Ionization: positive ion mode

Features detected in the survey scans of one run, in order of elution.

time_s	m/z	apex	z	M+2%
4	382.843	5.6e1	-	-
5	147.941	7.5e1	-	-
5	138.976	7.2e1	-	-
5	381.840	4.6e1	-	-
7	281.050	4.1e1	-	-
8	341.815	3.6e1	-	-
9	137.965	6.1e1	-	-
11	144.963	3.6e1	-	-
13	386.840	5.3e1	1	-
13	379.837	3.8e1	-	-
15	159.966	3.5e1	-	-
16	185.990	4.2e1	-	-
16	306.889	3.4e1	-	-
16	342.813	3.4e1	-	-
16	147.942	1.0e2	-	-
17	182.966	1.2e2	-	-
17	383.836	6.1e1	-	-
18	381.843	4.7e1	-	-
19	384.841	6.1e1	-	-
19	382.844	5.5e1	-	-
19	281.050	5.2e1	-	-
20	339.819	5.1e1	-	-
20	223.065	4.1e1	-	-
20	144.964	4.4e1	-	-
23	384.844	5.4e1	-	-
23	116.957	6.2e1	-	-
23	385.835	4.8e1	-	-
23	381.834	4.3e1	-	-
23	100.963	3.8e1	-	-
23	147.931	3.8e1	-	-
24	297.079	6.8e1	-	-
24	161.971	4.0e1	-	-
24	125.966	6.1e1	-	-
24	185.989	4.3e1	-	-
25	138.974	5.3e1	-	-
25	147.951	5.1e1	-	-
26	297.083	8.0e1	-	-
26	116.954	5.7e1	-	-
27	383.841	6.2e1	-	-
27	386.837	4.8e1	-	-
27	142.962	4.1e1	-	-
27	185.986	3.8e1	-	-
27	223.067	3.9e1	-	-
27	177.052	3.6e1	-	-
28	380.844	5.9e1	-	-
28	147.945	9.1e1	-	-
29	178.992	3.8e1	-	-
29	378.837	3.4e1	-	-
29	281.052	5.0e1	-	-
30	297.081	8.1e1	-	-
33	379.838	3.6e1	-	-
33	281.049	4.7e1	-	-
34	345.811	3.5e1	-	-
34	384.839	6.5e1	-	-
34	386.842	4.8e1	-	-
35	147.943	8.9e1	-	-
35	297.084	7.1e1	-	-
35	103.963	4.2e1	-	-
36	382.836	6.3e1	-	-
36	385.835	4.0e1	-	-
37	182.964	1.2e2	-	-
37	140.953	5.8e1	-	-
37	380.839	6.4e1	-	-
38	343.814	3.7e1	-	-
38	138.977	4.6e1	-	-
39	385.842	4.8e1	-	-
42	318.871	8.5e1	-	-
42	318.875	9.6e1	-	-
42	429.849	9.2e1	-	-
42	147.935	4.2e1	-	-
43	562.819	1.0e2	-	-
43	242.000	8.2e1	-	-
43	559.842	7.3e1	-	-
43	739.766	6.0e1	-	-
43	677.788	5.1e1	-	-
43	649.796	4.9e1	-	-
43	201.973	1.2e2	-	-
43	832.743	1.2e2	-	-
43	446.862	1.1e2	-	-
43	591.812	8.1e1	-	-
43	697.776	6.2e1	-	-
44	658.815	1.2e2	-	-
44	426.900	1.1e2	-	-
44	660.812	9.4e1	-	-
44	546.834	8.5e1	-	-
44	762.760	8.5e1	-	-
44	818.749	8.0e1	-	-
44	255.943	7.8e1	-	-
44	418.875	7.6e1	-	-
44	624.805	7.4e1	-	-
44	675.788	7.3e1	-	-
44	816.764	7.2e1	-	-
44	962.706	6.6e1	-	-
44	753.767	6.4e1	-	-
44	703.286	6.0e1	-	-
44	948.709	5.8e1	-	-
44	827.740	5.7e1	-	-
44	797.750	5.6e1	-	-
44	300.901	5.4e1	-	-
44	284.925	5.3e1	-	-
44	964.691	5.2e1	-	-
44	512.878	4.9e1	-	-
44	516.845	4.1e1	-	-
44	670.816	1.5e2	-	-
44	544.839	1.5e2	-	-
44	576.824	1.3e2	-	-
44	528.857	1.3e2	-	-
44	705.780	1.3e2	-	-
44	706.782	1.0e2	-	-
44	775.756	9.5e1	-	-
44	834.733	9.4e1	-	-
44	530.860	9.4e1	-	-
44	776.757	9.1e1	-	-
44	202.933	8.6e1	-	-
44	819.749	8.0e1	-	-
44	754.761	7.3e1	-	-
44	767.755	7.0e1	-	-
44	811.747	6.9e1	-	-
44	637.804	6.8e1	-	-
44	748.764	6.5e1	1	-
44	802.757	6.4e1	-	-
44	905.719	6.3e1	1	72
44	427.897	6.2e1	-	-
44	633.805	5.9e1	-	-
44	300.898	5.9e1	-	-
44	680.792	5.9e1	-	-
44	814.745	5.7e1	-	-
44	630.813	5.2e1	-	-
44	666.791	5.1e1	-	-
44	830.745	4.8e1	-	-
44	919.716	4.7e1	-	-
45	575.823	1.3e2	-	-
45	560.831	1.2e2	-	-
45	848.713	1.2e2	-	-
45	346.887	1.0e2	-	-
45	653.780	1.0e2	-	-
45	531.821	9.3e1	-	-
45	727.766	9.0e1	-	-
45	532.829	8.2e1	-	-
45	785.756	7.4e1	-	-
45	763.762	7.3e1	1	-
45	145.018	7.2e1	-	-
45	783.742	7.1e1	2	-
45	761.765	7.0e1	-	-
45	678.784	6.8e1	-	-
45	428.897	6.5e1	-	-
45	332.888	6.4e1	-	-
45	920.710	5.1e1	-	-
45	934.706	4.6e1	-	-
45	873.722	4.6e1	-	-
45	760.271	3.9e1	-	-
45	130.967	1.2e2	-	-
45	597.805	1.1e2	-	-
45	348.864	1.0e2	-	-
45	170.067	7.8e1	-	-
45	232.928	7.7e1	-	-
45	841.724	7.1e1	-	-
45	793.738	6.0e1	-	-
45	384.920	5.3e1	-	-
45	129.982	5.1e1	-	-
46	382.926	6.4e1	-	-
46	448.832	1.2e2	-	-
46	126.991	6.7e1	-	-
48	976.577	1.1e2	-	-
48	940.609	1.0e2	-	-
48	1114.521	9.9e1	-	-
48	985.587	7.0e1	-	-
49	857.614	6.3e1	-	-
49	994.571	1.1e2	-	-
49	1059.544	8.1e1	-	-
50	592.728	1.3e2	-	-
50	754.674	1.2e2	-	-
50	653.717	1.1e2	-	-
50	527.743	1.1e2	-	-
50	568.738	1.0e2	-	-
50	406.803	9.2e1	-	-
50	467.789	8.7e1	-	-
50	931.570	8.0e1	-	-
50	507.753	1.2e2	-	-
50	142.977	1.0e2	-	-
50	101.950	9.2e1	-	-
50	104.357	5.1e1	-	-
51	105.110	1.5e2	-	-
51	120.066	1.1e2	-	-
51	249.037	8.6e1	-	-
51	270.200	7.6e1	-	-
51	185.031	7.0e1	-	-
51	829.689	6.9e1	-	-
51	930.641	6.0e1	-	-
51	221.021	5.5e1	-	-
51	561.812	4.7e1	-	-
51	662.764	3.7e1	-	-
51	104.409	3.5e1	-	-
51	382.961	1.5e2	-	-
51	483.912	1.3e2	-	-
51	282.013	1.1e2	-	-
51	102.054	8.6e1	-	-
51	728.722	7.8e1	-	-
51	425.866	7.2e1	-	-
51	584.859	7.1e1	-	-
51	627.769	6.9e1	-	-
51	203.051	6.3e1	-	-
51	794.626	4.8e1	-	-
51	616.659	4.0e1	-	-
52	611.795	4.2e1	-	-
52	159.077	3.8e1	-	-
53	439.143	4.2e1	-	-
54	297.078	7.6e1	1	-
54	293.061	6.1e1	-	-
54	326.000	3.4e1	-	-
55	411.093	4.7e1	-	-
55	679.055	6.7e1	-	-
55	528.148	4.6e1	-	-
55	134.045	4.1e1	-	-
55	610.214	3.9e1	-	-
55	115.041	3.5e1	-	-
55	576.949	3.5e1	-	-
55	616.042	3.5e1	-	-
56	247.039	6.6e1	-	-
56	477.009	6.5e1	-	-
56	606.118	6.4e1	-	-
56	189.040	5.5e1	-	-
56	1018.125	5.4e1	-	-
56	537.071	3.9e1	-	-
56	677.153	3.6e1	-	-
56	264.021	5.9e1	-	-
57	179.048	6.3e1	-	-
57	189.035	4.4e1	-	-
57	157.012	3.6e1	-	-
57	118.086	1.5e2	-	-
57	515.090	1.1e2	-	-
57	297.084	5.2e1	-	-
57	535.067	4.6e1	-	-
58	460.201	6.5e1	-	-
58	479.024	5.6e1	-	-
58	499.112	5.3e1	-	-
58	622.258	4.7e1	-	-
58	177.040	1.4e2	-	-
58	652.229	1.1e2	-	-
58	244.089	7.1e1	-	-
58	258.108	6.4e1	-	-
58	952.996	6.3e1	-	-
58	745.134	6.3e1	-	-
58	182.030	5.5e1	-	-
58	555.121	5.4e1	-	-
58	129.016	5.3e1	-	-
58	641.091	5.2e1	-	-
58	557.115	4.9e1	-	-
58	344.086	4.7e1	-	-
58	463.047	4.1e1	-	-
58	790.107	3.7e1	-	-
59	337.086	1.4e2	-	-
59	177.044	1.4e2	-	-
59	804.123	1.3e2	-	-
59	834.089	1.1e2	1	-
59	980.177	1.1e2	-	-
59	968.984	1.1e2	-	-
59	478.002	1.0e2	-	-
59	348.067	9.5e1	-	-
59	377.046	9.2e1	-	-
59	820.115	8.6e1	-	-
59	141.017	8.1e1	-	-
59	951.008	8.1e1	-	-
59	664.116	8.1e1	-	-
59	998.143	7.8e1	1	-
59	491.973	7.7e1	-	-
59	495.971	7.6e1	-	-
59	585.105	7.6e1	-	-
59	127.040	5.6e1	-	-
59	981.165	4.9e1	-	-
59	972.979	4.2e1	-	-
59	270.097	4.2e1	-	-
59	996.140	4.1e1	-	-
59	587.107	3.9e1	-	-
59	145.051	3.8e1	-	-
59	626.073	3.6e1	-	-
59	233.057	3.5e1	-	-
59	493.974	1.5e2	-	-
59	482.109	1.2e2	-	-
59	332.134	9.6e1	-	-
59	460.024	9.4e1	1	-
59	146.063	8.3e1	-	-
59	686.047	7.5e1	-	-
59	497.987	7.3e1	-	-
59	970.987	7.3e1	-	-
59	124.039	7.0e1	-	-
59	937.029	6.8e1	1	-
59	624.089	5.7e1	-	-
59	184.074	5.4e1	-	-
59	674.038	5.1e1	-	-
59	640.078	4.2e1	-	-
59	362.086	3.7e1	-	-
60	533.063	9.5e1	-	-
60	399.042	5.3e1	-	-
60	494.992	5.0e1	-	-
60	594.066	4.3e1	-	-
60	535.056	4.2e1	-	-
60	464.033	7.6e1	-	-
61	230.989	1.3e2	-	-
61	297.080	5.9e1	-	-
61	281.050	5.8e1	1	-
61	247.040	4.8e1	-	-
61	411.011	4.4e1	-	-
62	325.980	4.6e1	-	-
63	201.973	9.2e1	-	-
63	203.969	4.1e1	-	-
63	343.972	3.9e1	-	-
64	232.984	4.4e1	-	-
65	233.971	8.2e1	-	-
65	322.970	3.9e1	-	-
66	273.969	5.2e1	-	-
66	308.976	4.3e1	-	-
66	183.960	4.7e1	-	-
66	227.979	4.7e1	-	-
66	154.969	3.8e1	-	-
67	142.964	3.7e1	-	-
68	243.973	3.7e1	-	-
69	157.012	3.8e1	-	-
69	380.841	3.4e1	-	-
69	229.970	1.3e2	-	-
69	185.975	5.8e1	-	-
70	172.976	7.6e1	-	-
70	250.969	5.9e1	-	-
70	169.976	5.1e1	-	-
70	336.969	4.3e1	-	-
70	187.983	6.5e1	-	-
70	398.986	6.2e1	-	-
70	321.963	4.8e1	-	-
70	154.966	4.4e1	-	-
70	328.968	4.3e1	-	-
70	449.861	4.2e1	-	-
71	396.992	1.1e2	-	-
71	322.969	8.6e1	-	-
71	238.949	7.1e1	-	-
71	452.851	5.7e1	-	-
71	291.018	3.7e1	-	-
71	247.045	3.5e1	-	-
71	116.954	3.7e1	-	-
72	234.959	4.5e1	-	-
72	187.987	3.7e1	-	-
73	382.843	3.9e1	-	-
74	366.977	7.5e1	-	-
74	129.018	3.9e1	-	-
74	282.046	3.8e1	-	-
74	368.976	3.6e1	-	-
75	271.970	1.2e2	-	-
75	273.978	1.1e2	-	-
75	278.967	9.5e1	-	-
75	281.048	9.0e1	-	-
75	408.993	5.0e1	-	-
75	543.130	4.0e1	-	-
76	297.082	8.9e1	-	-
76	308.976	4.8e1	-	-
77	158.965	8.5e1	-	-
77	182.961	7.6e1	-	-
77	116.952	4.4e1	-	-
77	187.981	3.5e1	-	-
78	142.991	6.6e1	-	-
78	243.975	6.4e1	-	-
78	340.999	5.7e1	-	-
79	479.956	1.5e2	-	-
79	277.030	1.2e2	-	-
79	481.956	1.0e2	-	-
79	171.987	5.1e1	-	-
79	356.155	4.5e1	-	-
79	245.970	3.5e1	-	-
79	261.058	3.4e1	-	-
80	169.037	6.3e1	-	-
81	263.014	4.1e1	-	-
81	382.837	3.6e1	-	-
81	380.843	3.6e1	-	-
82	142.993	8.1e1	-	-
82	384.844	3.9e1	-	-
82	383.837	3.7e1	-	-
82	182.964	8.1e1	-	-
83	114.958	1.1e2	-	-
83	125.971	4.7e1	-	-
83	130.966	4.6e1	-	-
84	133.032	5.5e1	-	-
84	139.988	9.9e1	-	-
84	185.987	4.5e1	-	-
85	101.965	1.5e2	1	-
85	150.059	8.7e1	-	-
85	386.843	3.8e1	-	-
86	142.990	6.9e1	-	-
86	162.022	3.9e1	-	-
86	340.080	1.1e2	-	-
86	291.970	7.2e1	-	-
87	233.058	8.1e1	-	-
87	125.965	3.8e1	-	-
87	137.962	3.6e1	-	-
87	364.008	3.5e1	-	-
87	289.979	1.3e2	-	-
87	287.970	4.4e1	-	-
89	123.056	5.1e1	-	-
89	664.120	4.7e1	-	-
89	298.082	4.0e1	-	-
89	482.106	1.1e2	-	-
89	117.961	6.9e1	-	-
89	454.996	5.3e1	-	-
